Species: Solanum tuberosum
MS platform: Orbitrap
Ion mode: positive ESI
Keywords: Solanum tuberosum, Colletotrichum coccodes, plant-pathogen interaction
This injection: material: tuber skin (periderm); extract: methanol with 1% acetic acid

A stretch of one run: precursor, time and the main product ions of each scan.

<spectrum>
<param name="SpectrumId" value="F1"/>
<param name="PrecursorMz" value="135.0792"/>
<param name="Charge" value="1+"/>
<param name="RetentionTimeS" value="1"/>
<mz>83.025 84.032 93.045 94.053 135.079</mz>
<int>4 13 100 83 61</int>
</spectrum>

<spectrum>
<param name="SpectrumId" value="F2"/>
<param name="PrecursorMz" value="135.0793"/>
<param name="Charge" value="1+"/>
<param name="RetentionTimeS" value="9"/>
<mz>83.025 84.033 93.045 94.053 135.079</mz>
<int>3 12 100 81 60</int>
</spectrum>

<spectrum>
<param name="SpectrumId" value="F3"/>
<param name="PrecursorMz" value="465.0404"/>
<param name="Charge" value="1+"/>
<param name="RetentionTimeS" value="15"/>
<mz>91.963 122.925 136.939 196.877 329.182 381.079 410.728 419.032</mz>
<int>6 21 11 4 4 100 4 13</int>
</spectrum>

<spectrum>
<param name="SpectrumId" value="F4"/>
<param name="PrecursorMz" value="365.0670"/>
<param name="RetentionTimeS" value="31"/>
<mz>91.969 185.042 203.053 339.980 365.065</mz>
<int>10 51 100 11 24</int>
</spectrum>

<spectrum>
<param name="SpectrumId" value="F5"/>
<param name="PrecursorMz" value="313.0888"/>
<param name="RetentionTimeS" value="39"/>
<mz>124.991 143.001 151.037 161.012 163.038 249.028 267.039 285.050 290.054 313.088</mz>
<int>7 10 9 10 25 20 28 8 15 100</int>
</spectrum>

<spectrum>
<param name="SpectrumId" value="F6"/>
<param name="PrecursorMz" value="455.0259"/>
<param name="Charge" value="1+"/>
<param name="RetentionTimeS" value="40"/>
<mz>135.044 145.028 163.039 164.042 234.968 252.979 276.976 330.989 363.015 409.020</mz>
<int>12 11 100 5 11 28 7 7 6 27</int>
</spectrum>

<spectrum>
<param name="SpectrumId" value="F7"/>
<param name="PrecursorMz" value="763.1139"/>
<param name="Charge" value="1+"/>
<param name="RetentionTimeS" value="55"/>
<mz>135.044 163.039 234.969 252.979 302.995 363.015 378.989 409.021 571.050 745.099</mz>
<int>10 100 17 37 12 10 16 32 10 12</int>
</spectrum>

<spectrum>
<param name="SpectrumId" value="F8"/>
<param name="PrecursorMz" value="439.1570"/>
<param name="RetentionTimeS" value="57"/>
<mz>56.966 161.012 163.039 189.007 237.006 255.017 273.027 411.060 429.069 439.156</mz>
<int>18 12 81 14 35 44 58 19 67 100</int>
</spectrum>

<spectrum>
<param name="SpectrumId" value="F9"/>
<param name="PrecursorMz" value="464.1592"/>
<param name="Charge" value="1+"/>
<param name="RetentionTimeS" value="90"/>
<mz>103.055 131.049 163.076</mz>
<int>12 100 56</int>
</spectrum>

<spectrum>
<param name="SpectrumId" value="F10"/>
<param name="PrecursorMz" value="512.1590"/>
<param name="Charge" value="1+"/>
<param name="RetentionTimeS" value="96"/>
<mz>119.050 137.060 147.045 161.060 162.067 179.070 219.065 323.091 343.117 355.116</mz>
<int>12 100 28 40 48 16 24 23 23 27</int>
</spectrum>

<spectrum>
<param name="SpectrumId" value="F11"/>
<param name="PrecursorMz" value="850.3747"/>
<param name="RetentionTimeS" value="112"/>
<mz>173.056 244.095 301.151 343.162 357.179 396.328 479.215 688.320 704.430 850.364</mz>
<int>3 7 3 4 4 5 3 41 7 100</int>
</spectrum>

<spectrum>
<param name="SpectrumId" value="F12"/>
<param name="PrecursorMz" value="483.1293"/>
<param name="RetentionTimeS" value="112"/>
<mz>52.962 110.888 131.050 160.910 201.037 319.046 321.061 483.130</mz>
<int>3 3 8 3 20 5 13 100</int>
</spectrum>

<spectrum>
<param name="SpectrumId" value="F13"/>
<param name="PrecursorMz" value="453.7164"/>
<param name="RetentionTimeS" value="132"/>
<mz>98.097 144.959 161.961 162.969 187.977 199.977 217.988 287.993 398.342 399.344</mz>
<int>12 13 8 15 8 12 9 7 100 46</int>
</spectrum>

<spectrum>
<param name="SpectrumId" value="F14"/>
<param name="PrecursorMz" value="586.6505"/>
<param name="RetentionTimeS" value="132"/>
<mz>98.097 144.958 162.969 187.977 287.993 362.029 398.342 399.345 560.395 561.398</mz>
<int>15 11 9 9 9 12 100 28 66 22</int>
</spectrum>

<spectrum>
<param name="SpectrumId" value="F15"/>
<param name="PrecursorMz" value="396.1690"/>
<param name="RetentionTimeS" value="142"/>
<mz>135.080 136.084 180.062 189.067 193.069 208.075 209.117 210.120 211.123 396.169</mz>
<int>100 43 58 19 18 83 57 52 49 89</int>
</spectrum>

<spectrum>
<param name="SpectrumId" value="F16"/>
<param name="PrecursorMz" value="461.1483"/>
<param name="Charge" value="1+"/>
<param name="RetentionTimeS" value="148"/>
<mz>112.991 131.002 149.012 225.043 303.089 340.663 341.107 415.141 415.190 461.149</mz>
<int>8 11 9 9 11 5 37 100 8 55</int>
</spectrum>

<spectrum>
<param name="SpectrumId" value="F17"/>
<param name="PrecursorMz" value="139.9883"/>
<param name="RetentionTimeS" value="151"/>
<mz>56.966 57.936 74.097 98.985 114.090 116.973</mz>
<int>5 4 100 4 14 25</int>
</spectrum>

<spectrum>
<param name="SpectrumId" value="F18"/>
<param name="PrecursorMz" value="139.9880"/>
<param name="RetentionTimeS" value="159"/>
<mz>56.966 57.936 74.097 98.985 114.089 116.972</mz>
<int>6 4 100 3 16 24</int>
</spectrum>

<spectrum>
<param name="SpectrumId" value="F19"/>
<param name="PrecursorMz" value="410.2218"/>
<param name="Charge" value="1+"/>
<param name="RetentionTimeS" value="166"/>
<mz>229.075 247.085 252.797 269.107 287.118 333.175 351.184 369.195 387.204 408.694</mz>
<int>52 39 7 16 12 20 41 82 100 7</int>
</spectrum>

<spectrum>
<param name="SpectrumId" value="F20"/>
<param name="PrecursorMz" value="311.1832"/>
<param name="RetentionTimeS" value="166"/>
<mz>67.055 91.055 95.086 105.070 109.101 131.086 133.101 173.117 293.212 311.183</mz>
<int>11 5 6 7 8 5 6 8 10 100</int>
</spectrum>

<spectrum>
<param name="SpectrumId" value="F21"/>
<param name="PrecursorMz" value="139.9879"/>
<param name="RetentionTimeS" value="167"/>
<mz>56.966 57.936 74.097 98.985 114.089 116.972</mz>
<int>4 5 100 2 16 23</int>
</spectrum>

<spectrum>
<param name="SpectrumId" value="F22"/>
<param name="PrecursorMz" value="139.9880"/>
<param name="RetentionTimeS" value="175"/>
<mz>56.966 57.936 74.097 98.985 114.089 116.972</mz>
<int>6 5 100 3 14 27</int>
</spectrum>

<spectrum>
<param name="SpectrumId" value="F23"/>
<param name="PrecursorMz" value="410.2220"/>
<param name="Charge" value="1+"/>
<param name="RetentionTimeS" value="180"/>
<mz>229.075 247.086 257.070 258.078 276.088 333.174 351.184 369.195 387.206 387.254</mz>
<int>46 45 8 12 8 13 19 47 100 7</int>
</spectrum>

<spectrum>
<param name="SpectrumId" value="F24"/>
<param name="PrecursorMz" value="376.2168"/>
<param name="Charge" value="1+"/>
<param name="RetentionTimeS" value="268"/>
<mz>56.966 91.962 317.178 335.151 335.189 353.200</mz>
<int>10 12 25 13 100 39</int>
</spectrum>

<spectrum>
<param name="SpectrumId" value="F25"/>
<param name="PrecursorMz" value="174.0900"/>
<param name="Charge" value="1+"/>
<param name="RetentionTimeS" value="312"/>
<mz>68.038 92.038 106.053 132.081 133.064 157.879 174.090</mz>
<int>8 43 8 13 37 6 100</int>
</spectrum>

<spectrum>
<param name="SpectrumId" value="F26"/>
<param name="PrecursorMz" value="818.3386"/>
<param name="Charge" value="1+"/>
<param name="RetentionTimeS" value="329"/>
<mz>57.034 131.034 135.080 173.096 265.107 286.041 577.241 779.980 818.337</mz>
<int>26 100 9 17 25 5 9 4 18</int>
</spectrum>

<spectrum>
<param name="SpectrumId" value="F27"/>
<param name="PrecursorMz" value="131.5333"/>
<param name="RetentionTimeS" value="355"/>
<mz>88.005 97.010 106.015 111.020 115.964 116.972</mz>
<int>67 100 12 2 23 9</int>
</spectrum>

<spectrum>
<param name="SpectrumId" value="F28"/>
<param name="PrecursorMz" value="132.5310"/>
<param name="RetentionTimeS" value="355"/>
<mz>86.097 88.005 89.002 97.010 98.007 100.014 107.013 115.964 117.959 118.967</mz>
<int>4 9 80 10 100 4 9 3 22 8</int>
</spectrum>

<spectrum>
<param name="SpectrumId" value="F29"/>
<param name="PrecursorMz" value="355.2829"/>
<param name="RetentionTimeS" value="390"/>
<mz>76.937 308.899 326.910 331.916 355.282</mz>
<int>5 24 9 10 100</int>
</spectrum>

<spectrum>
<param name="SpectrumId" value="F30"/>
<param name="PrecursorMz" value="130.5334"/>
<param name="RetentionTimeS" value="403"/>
<mz>72.938 77.999 87.005 96.010 113.964</mz>
<int>2 4 100 20 26</int>
</spectrum>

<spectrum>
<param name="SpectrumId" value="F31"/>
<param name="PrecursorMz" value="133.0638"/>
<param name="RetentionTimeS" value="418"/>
<mz>65.027 88.022 89.003 90.001 92.037 98.008 99.006 107.013 117.960 133.064</mz>
<int>9 8 73 21 13 100 33 13 23 96</int>
</spectrum>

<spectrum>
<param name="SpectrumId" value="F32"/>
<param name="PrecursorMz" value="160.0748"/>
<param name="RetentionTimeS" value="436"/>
<mz>92.038 93.045 119.048 120.056 133.064 137.058 138.066 142.086 145.050 160.075</mz>
<int>6 14 18 100 19 5 69 7 4 54</int>
</spectrum>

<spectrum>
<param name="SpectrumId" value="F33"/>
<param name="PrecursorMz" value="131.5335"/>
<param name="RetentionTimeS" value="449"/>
<mz>62.930 85.077 88.005 91.030 97.010 106.015 107.951 115.964 116.972 121.966</mz>
<int>13 7 77 9 100 11 5 23 8 10</int>
</spectrum>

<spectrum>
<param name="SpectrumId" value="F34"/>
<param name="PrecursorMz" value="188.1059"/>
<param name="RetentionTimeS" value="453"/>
<mz>65.027 106.053 107.061 121.966 123.965 123.982 146.998 147.067 147.079 165.008</mz>
<int>11 51 19 19 23 31 14 21 42 100</int>
</spectrum>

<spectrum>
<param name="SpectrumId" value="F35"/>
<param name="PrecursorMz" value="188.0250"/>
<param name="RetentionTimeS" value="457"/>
<mz>65.027 106.053 107.061 121.967 123.965 123.982 146.998 147.067 147.079 165.009</mz>
<int>10 45 15 19 18 28 15 18 32 100</int>
</spectrum>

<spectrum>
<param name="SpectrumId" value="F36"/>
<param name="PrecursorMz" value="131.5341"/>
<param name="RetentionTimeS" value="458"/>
<mz>62.930 78.999 85.077 88.005 91.030 97.010 106.016 115.965 116.973 121.967</mz>
<int>8 3 5 71 13 100 11 25 10 7</int>
</spectrum>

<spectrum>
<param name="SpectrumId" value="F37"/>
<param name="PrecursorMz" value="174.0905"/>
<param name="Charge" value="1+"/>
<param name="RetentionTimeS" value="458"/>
<mz>52.019 65.027 92.038 106.053 107.048 111.056 132.057 133.064 147.079 174.091</mz>
<int>2 12 71 12 2 3 3 54 10 100</int>
</spectrum>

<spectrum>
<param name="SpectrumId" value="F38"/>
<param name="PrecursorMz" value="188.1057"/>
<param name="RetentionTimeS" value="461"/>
<mz>65.027 106.053 107.061 121.966 123.965 123.982 146.998 147.067 147.079 165.008</mz>
<int>12 69 22 20 22 37 16 23 44 100</int>
</spectrum>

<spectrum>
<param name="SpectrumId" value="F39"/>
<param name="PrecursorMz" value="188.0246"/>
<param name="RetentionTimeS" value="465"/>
<mz>65.027 106.053 107.061 121.967 123.965 123.982 146.998 147.067 147.079 165.009</mz>
<int>9 45 16 19 17 31 13 17 29 100</int>
</spectrum>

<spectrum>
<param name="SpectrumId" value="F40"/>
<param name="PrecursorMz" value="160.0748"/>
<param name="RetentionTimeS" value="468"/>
<mz>66.035 92.037 93.045 119.048 120.056 133.063 136.978 138.066 142.087 160.075</mz>
<int>4 9 11 19 100 20 3 73 4 62</int>
</spectrum>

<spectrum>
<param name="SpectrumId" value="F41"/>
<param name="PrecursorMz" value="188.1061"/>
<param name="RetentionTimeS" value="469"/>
<mz>65.027 106.053 107.061 121.967 123.965 123.982 146.998 147.067 147.079 165.009</mz>
<int>14 60 21 21 16 32 13 22 42 100</int>
</spectrum>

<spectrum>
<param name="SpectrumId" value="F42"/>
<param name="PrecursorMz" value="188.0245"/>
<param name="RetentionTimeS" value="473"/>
<mz>65.027 106.053 107.061 121.966 123.965 123.982 146.998 147.067 147.079 165.008</mz>
<int>15 66 19 20 16 32 15 27 38 100</int>
</spectrum>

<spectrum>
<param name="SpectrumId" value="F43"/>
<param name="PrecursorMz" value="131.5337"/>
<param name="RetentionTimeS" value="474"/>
<mz>62.930 85.077 88.005 91.030 97.010 106.015 111.021 115.964 116.972 121.966</mz>
<int>7 4 78 41 100 9 5 21 8 6</int>
</spectrum>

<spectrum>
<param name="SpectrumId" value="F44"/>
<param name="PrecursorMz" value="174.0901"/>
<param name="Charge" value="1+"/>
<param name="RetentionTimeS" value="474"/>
<mz>52.019 65.027 92.038 106.053 107.048 111.055 132.056 133.064 147.079 174.090</mz>
<int>3 13 79 13 3 3 4 63 10 100</int>
</spectrum>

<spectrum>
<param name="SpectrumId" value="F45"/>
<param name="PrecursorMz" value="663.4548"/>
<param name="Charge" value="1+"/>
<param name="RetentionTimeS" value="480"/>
<mz>57.071 147.117 251.045 327.078 383.141 439.204 495.267 551.327 607.391 663.456</mz>
<int>30 8 5 64 61 59 100 35 52 69</int>
</spectrum>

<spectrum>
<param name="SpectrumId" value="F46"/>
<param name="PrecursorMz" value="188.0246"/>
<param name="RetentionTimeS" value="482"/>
<mz>65.027 106.053 107.061 121.967 123.965 123.982 146.998 147.067 147.079 165.009</mz>
<int>13 61 20 19 16 28 14 23 35 100</int>
</spectrum>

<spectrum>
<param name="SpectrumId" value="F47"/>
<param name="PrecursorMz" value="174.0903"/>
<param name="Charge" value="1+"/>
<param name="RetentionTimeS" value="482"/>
<mz>52.019 65.027 92.038 106.053 111.056 132.056 133.064 147.079 165.009 174.090</mz>
<int>4 14 89 15 4 4 64 11 2 100</int>
</spectrum>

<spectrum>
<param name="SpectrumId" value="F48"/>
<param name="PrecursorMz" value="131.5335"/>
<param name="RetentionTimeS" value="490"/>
<mz>62.930 85.077 86.097 88.005 91.030 97.010 106.015 115.964 116.972 121.966</mz>
<int>7 5 3 69 58 100 11 23 8 5</int>
</spectrum>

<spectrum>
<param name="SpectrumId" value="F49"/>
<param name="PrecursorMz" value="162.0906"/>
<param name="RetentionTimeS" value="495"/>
<mz>80.038 81.045 82.053 120.056 121.064 122.067 123.080 135.066 139.074 162.088</mz>
<int>100 6 4 23 57 4 3 3 3 14</int>
</spectrum>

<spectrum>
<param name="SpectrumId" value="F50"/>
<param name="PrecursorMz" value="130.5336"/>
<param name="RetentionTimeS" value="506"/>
<mz>72.938 77.999 87.005 96.010 113.964</mz>
<int>3 5 100 14 27</int>
</spectrum>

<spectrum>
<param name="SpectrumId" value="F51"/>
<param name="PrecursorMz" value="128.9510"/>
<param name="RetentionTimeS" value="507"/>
<mz>69.935 70.943 77.002 85.008 86.007 94.013 95.012 111.969 112.100 123.966</mz>
<int>3 3 3 20 100 3 17 25 23 6</int>
</spectrum>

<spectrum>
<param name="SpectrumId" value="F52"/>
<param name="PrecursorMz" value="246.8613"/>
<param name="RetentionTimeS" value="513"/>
<mz>66.938 69.964 98.976 180.888 190.063 199.064 208.883 219.090 223.889 226.894</mz>
<int>4 5 5 9 9 6 15 100 6 58</int>
</spectrum>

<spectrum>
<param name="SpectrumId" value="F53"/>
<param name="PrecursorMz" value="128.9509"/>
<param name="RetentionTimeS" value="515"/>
<mz>69.935 70.943 77.002 86.007 87.945 95.012 105.955 111.969 112.100 123.966</mz>
<int>14 4 5 100 7 22 8 25 8 19</int>
</spectrum>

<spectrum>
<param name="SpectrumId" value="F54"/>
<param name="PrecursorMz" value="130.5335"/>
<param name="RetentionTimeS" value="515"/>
<mz>71.930 72.938 77.999 87.005 89.940 90.948 96.010 107.951 113.964 125.961</mz>
<int>5 4 4 100 4 2 17 4 26 9</int>
</spectrum>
